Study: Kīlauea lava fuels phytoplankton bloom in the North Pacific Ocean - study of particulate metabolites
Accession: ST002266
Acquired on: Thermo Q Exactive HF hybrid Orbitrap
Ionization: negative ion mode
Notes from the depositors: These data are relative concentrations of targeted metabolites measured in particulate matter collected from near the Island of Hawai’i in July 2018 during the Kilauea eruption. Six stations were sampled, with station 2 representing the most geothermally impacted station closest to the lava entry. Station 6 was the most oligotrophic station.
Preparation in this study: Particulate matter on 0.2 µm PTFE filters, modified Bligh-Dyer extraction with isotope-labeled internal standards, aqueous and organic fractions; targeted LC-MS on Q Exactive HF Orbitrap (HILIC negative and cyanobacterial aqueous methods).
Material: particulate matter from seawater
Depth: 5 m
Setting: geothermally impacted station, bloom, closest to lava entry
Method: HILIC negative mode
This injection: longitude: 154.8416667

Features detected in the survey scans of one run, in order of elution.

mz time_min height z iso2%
164.035 2.11 1.1e5 - -
137.027 2.11 8.4e4 - -
60.869 2.13 3.4e5 - -
117.018 2.13 1.1e5 - -
397.051 2.16 2.1e5 - -
187.133 2.18 2.8e5 - -
137.023 2.18 2.6e5 - -
154.087 2.18 2.2e5 - -
411.090 2.18 9.5e4 - -
163.076 2.19 2.8e5 - -
228.160 2.19 2.3e5 - -
138.019 2.19 1.9e5 - -
129.055 2.19 1.6e5 - -
194.939 2.19 1.0e5 - -
222.970 2.19 6.0e4 - -
60.870 2.21 3.8e5 - -
149.060 2.21 1.5e5 - -
107.049 2.21 9.5e4 - -
125.060 2.21 8.6e4 - -
87.008 2.21 7.8e4 - -
338.910 2.21 7.5e4 - -
297.135 2.22 1.9e5 - -
183.102 2.22 1.7e5 - -
61.009 2.22 1.3e5 - -
250.145 2.22 7.2e4 - -
124.990 2.22 6.9e4 - -
325.185 2.24 6.9e4 - -
127.050 2.25 2.1e5 - -
170.082 2.25 1.6e5 - -
343.213 2.25 9.3e4 - -
243.124 2.25 9.2e4 - -
185.118 2.25 7.7e4 - -
121.028 2.27 3.2e5 - -
199.097 2.27 2.3e5 - -
181.991 2.27 1.4e5 - -
327.218 2.27 1.2e5 - -
136.891 2.27 1.0e5 - -
132.867 2.27 8.5e4 - -
146.024 2.27 5.2e4 - -
151.039 2.29 1.5e5 - -
301.202 2.29 1.5e5 - -
299.151 2.29 1.4e5 - -
140.071 2.29 1.3e5 - -
189.113 2.29 1.1e5 - -
169.086 2.29 1.1e5 - -
60.967 2.29 1.1e5 - -
187.097 2.29 1.1e5 - -
215.092 2.29 9.4e4 - -
141.091 2.29 8.7e4 - -
181.086 2.29 5.5e4 - -
257.176 2.30 3.4e5 - -
143.070 2.30 1.7e5 - -
115.039 2.30 1.2e5 - -
227.093 2.30 8.7e4 - -
157.050 2.30 7.4e4 - -
187.061 2.30 7.0e4 - -
169.008 2.32 2.7e5 - -
109.040 2.32 2.1e5 - -
226.109 2.32 1.4e5 - -
72.992 2.32 1.0e5 - -
159.102 2.33 1.6e5 - -
238.870 2.33 8.8e4 - -
411.090 2.33 7.9e4 - -
212.937 2.33 6.9e4 - -
61.009 2.35 1.3e5 - -
164.035 2.35 1.2e5 - -
237.871 2.35 7.8e4 - -
61.010 2.37 1.2e5 - -
98.948 2.37 1.2e5 - -
256.086 2.37 1.1e5 - -
240.871 2.37 1.0e5 - -
249.970 2.38 2.7e5 - -
89.023 2.38 9.8e4 - -
76.990 2.38 9.7e4 - -
156.066 2.38 7.3e4 - -
214.080 2.40 3.0e5 - -
61.036 2.40 1.5e5 - -
60.975 2.40 1.3e5 - -
117.091 2.41 6.0e4 - -
174.954 2.43 1.2e5 - -
79.956 2.43 9.9e4 - -
90.970 2.45 3.0e5 - -
156.943 2.46 1.0e5 - -
194.940 2.46 7.4e4 - -
136.890 2.46 6.9e4 - -
212.872 2.46 6.4e4 - -
60.869 2.48 2.8e5 - -
61.011 2.48 1.4e5 - -
124.990 2.48 1.1e5 - -
132.983 2.48 8.0e4 - -
222.970 2.48 7.7e4 - -
241.144 2.48 6.4e4 - -
117.018 2.51 8.1e4 - -
206.046 2.51 7.8e4 - -
268.071 2.52 1.3e5 - -
235.954 2.52 9.4e4 - -
140.968 2.52 8.4e4 - -
61.027 2.54 2.0e5 - -
96.984 2.56 1.1e5 - -
86.024 2.56 6.6e4 - -
